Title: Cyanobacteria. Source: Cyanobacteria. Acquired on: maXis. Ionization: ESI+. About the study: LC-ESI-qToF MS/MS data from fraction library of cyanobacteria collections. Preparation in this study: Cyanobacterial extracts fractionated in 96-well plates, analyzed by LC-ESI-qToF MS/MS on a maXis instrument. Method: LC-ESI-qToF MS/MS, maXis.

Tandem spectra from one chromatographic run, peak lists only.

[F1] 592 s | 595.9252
177.1069 ... 6, 181.1282 ... 5, 232.1345 ... 5, 276.1549 ... 12, 303.2558 ... 5, 377.2080 ... 6, 380.2962 ... 6, 430.9155 ... 6, 461.2602 ... 7, 482.7658 ... 6, 518.4673 ... 5, 552.0080 ... 5, 587.4037 ... 27, 587.9084 ... 19, 588.4033 ... 13, 588.9114 ... 7, 592.8251 ... 5, 595.9218 ... 100

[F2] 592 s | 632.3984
158.9680 ... 7, 226.9495 ... 13, 277.1483 ... 4, 288.9279 ... 4, 306.1742 ... 5, 362.9246 ... 6, 391.2731 ... 4, 430.9157 ... 5, 498.9028 ... 6, 499.2077 ... 4, 598.3975 ... 100, 598.6838 ... 4, 598.8984 ... 78, 599.4008 ... 29, 599.4924 ... 4, 599.9012 ... 11, 600.9134 ... 5, 632.4019 ... 4

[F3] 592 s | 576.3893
133.0893 ... 4, 158.9648 ... 3, 199.1220 ... 4, 221.1412 ... 4, 226.9528 ... 5, 228.9577 ... 4, 260.9026 ... 4, 303.2558 ... 4, 308.8862 ... 3, 309.1836 ... 3, 314.7449 ... 4, 450.2766 ... 3, 565.3873 ... 3, 565.8944 ... 3, 566.4005 ... 5, 573.4413 ... 6, 574.4084 ... 5, 576.3848 ... 100

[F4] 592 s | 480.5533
254.2776 ... 8, 256.3065 ... 10, 341.2035 ... 9, 353.2865 ... 7, 471.8097 ... 7, 477.3331 ... 6, 478.5345 ... 7, 480.5492 ... 100

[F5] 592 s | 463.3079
154.0794 ... 13, 184.8826 ... 14, 226.9512 ... 26, 239.0624 ... 14, 242.2827 ... 28, 243.9400 ... 17, 264.7326 ... 13, 277.1085 ... 15, 291.1544 ... 14, 318.2219 ... 15, 347.7938 ... 13, 349.3068 ... 12, 456.7148 ... 13, 461.3799 ... 14, 463.3058 ... 100

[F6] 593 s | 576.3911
232.1296 ... 1, 385.3621 ... 1, 439.2523 ... 1, 439.7553 ... 1, 565.3973 ... 2, 565.8979 ... 1, 566.3995 ... 1, 566.8912 ... 1, 569.3102 ... 1, 573.3894 ... 1, 573.9073 ... 4, 574.4093 ... 4, 576.3864 ... 100

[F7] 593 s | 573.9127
144.0784 ... 17, 147.1237 ... 17, 188.1054 ... 16, 242.9216 ... 16, 314.2333 ... 18, 341.3458 ... 33, 358.7735 ... 19, 375.1904 ... 17, 459.2748 ... 16, 506.4247 ... 16, 540.6575 ... 21, 542.8255 ... 18, 552.4949 ... 18, 555.1694 ... 23, 565.3896 ... 100, 566.3911 ... 25, 569.3167 ... 21, 573.9044 ... 56

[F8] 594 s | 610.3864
132.9907 ... 4, 158.9674 ... 6, 201.1284 ... 4, 226.9536 ... 7, 336.9464 ... 4, 482.8156 ... 4, 523.7792 ... 4, 576.3855 ... 100, 576.6048 ... 4, 576.7312 ... 4, 576.8873 ... 94, 577.3896 ... 33, 577.8929 ... 8, 584.3657 ... 4, 587.3794 ... 4, 606.8767 ... 7, 607.4020 ... 8, 608.4883 ... 5

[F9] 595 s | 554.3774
133.0850 ... 3, 199.1251 ... 3, 265.1665 ... 3, 282.3210 ... 3, 314.7410 ... 3, 397.3592 ... 3, 417.7417 ... 2, 428.2528 ... 3, 468.9904 ... 3, 489.3089 ... 2, 543.3762 ... 6, 545.6011 ... 3, 546.4056 ... 4, 551.3142 ... 3, 551.6352 ... 3, 551.8836 ... 3, 552.4048 ... 3, 554.3724 ... 100

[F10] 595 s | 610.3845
226.9536 ... 5, 320.8615 ... 6, 441.2417 ... 5, 470.7852 ... 6, 546.3917 ... 5, 562.9946 ... 5, 575.8988 ... 6, 576.3851 ... 97, 576.5535 ... 5, 576.8875 ... 100, 577.3838 ... 41, 577.4378 ... 6, 577.8469 ... 6, 577.8906 ... 17, 607.4141 ... 5, 607.8785 ... 6, 608.3693 ... 5, 608.8751 ... 5

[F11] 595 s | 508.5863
154.8634 ... 9, 167.0730 ... 11, 172.1194 ... 7, 229.1382 ... 8, 260.8927 ... 7, 282.3277 ... 8, 295.0421 ... 8, 320.8615 ... 10, 387.8237 ... 8, 391.7650 ... 7, 414.7686 ... 7, 434.8931 ... 7, 439.1621 ... 8, 471.7315 ... 8, 505.3354 ... 12, 506.4238 ... 7, 506.5579 ... 12, 508.5812 ... 100

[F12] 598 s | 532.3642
134.0945 ... 3, 150.1372 ... 3, 177.1079 ... 3, 226.9535 ... 7, 232.1278 ... 3, 301.2177 ... 3, 310.8271 ... 3, 351.2021 ... 3, 373.2034 ... 3, 396.2256 ... 3, 404.7292 ... 3, 430.9070 ... 4, 521.3701 ... 7, 522.3774 ... 3, 525.2798 ... 5, 530.3592 ... 4, 530.4014 ... 6, 532.3584 ... 100
